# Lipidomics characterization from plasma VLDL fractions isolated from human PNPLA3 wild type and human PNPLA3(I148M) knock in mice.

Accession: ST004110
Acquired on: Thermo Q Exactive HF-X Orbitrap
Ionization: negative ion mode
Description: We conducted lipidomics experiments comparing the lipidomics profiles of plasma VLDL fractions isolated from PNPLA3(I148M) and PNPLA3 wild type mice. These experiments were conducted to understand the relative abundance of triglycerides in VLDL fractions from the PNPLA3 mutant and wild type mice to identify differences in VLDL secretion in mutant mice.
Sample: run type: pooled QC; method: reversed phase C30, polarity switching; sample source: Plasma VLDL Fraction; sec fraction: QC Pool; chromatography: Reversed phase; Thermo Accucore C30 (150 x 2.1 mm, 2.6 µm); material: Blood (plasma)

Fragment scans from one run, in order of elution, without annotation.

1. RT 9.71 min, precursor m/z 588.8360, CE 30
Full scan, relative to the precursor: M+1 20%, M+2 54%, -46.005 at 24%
strong (>30%): 210.855 210.842
medium (5-30%): 532.644 510.398 472.157 419.429 299.910 226.912 148.033 87.102

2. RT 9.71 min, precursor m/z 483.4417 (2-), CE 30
strong (>30%): 483.442 214.546
medium (5-30%): 343.947 302.601 274.352 214.535 210.772 143.434 109.709 73.456

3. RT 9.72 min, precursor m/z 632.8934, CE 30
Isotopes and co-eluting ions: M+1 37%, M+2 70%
strong (>30%): 210.200
medium (5-30%): 554.504 284.160 277.999 251.178 158.975 157.836 125.872 115.920 100.933

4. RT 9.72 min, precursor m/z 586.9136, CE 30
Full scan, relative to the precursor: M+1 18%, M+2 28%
strong (>30%): 511.231 495.304 407.939 397.333 342.881 340.910 150.187 90.016 72.949 63.069

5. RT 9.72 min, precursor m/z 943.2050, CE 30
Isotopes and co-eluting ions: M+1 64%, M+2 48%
strong (>30%): 701.955 701.898 690.254 629.836 465.558 455.397 436.810 324.163 295.101

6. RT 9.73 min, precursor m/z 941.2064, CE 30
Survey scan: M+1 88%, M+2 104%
strong (>30%): 214.215
medium (5-30%): 618.215 603.963 498.574 457.433 220.988 214.205 162.199 162.191 88.080

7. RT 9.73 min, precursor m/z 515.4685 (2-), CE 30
strong (>30%): 701.890 302.607
medium (5-30%): 943.315 782.025 386.265 277.445 226.521 126.376 124.890 75.707

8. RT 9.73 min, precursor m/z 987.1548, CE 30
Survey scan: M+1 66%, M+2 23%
strong (>30%): 80.916 78.918
medium (5-30%): 781.354 746.261 541.788 391.669 340.713 335.066 285.912 78.099

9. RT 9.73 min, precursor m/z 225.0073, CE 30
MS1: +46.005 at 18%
strong (>30%): 225.007
medium (5-30%): 208.976 168.947 128.999 119.048

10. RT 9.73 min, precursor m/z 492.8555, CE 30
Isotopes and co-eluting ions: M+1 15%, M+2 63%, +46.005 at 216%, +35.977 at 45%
strong (>30%): 210.737
medium (5-30%): 302.610 302.590 235.828 210.727 192.484 185.533 171.613 143.662 62.499

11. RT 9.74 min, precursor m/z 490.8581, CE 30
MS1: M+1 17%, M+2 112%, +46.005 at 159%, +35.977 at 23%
strong (>30%): 461.929 430.478 347.857 319.307 282.108 267.987 231.219 230.791 87.065 67.053

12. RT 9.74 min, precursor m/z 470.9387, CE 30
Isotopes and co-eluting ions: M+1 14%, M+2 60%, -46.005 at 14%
strong (>30%): 431.163 362.062 346.685 283.247 184.927 169.020 154.056 130.159 92.099 67.922
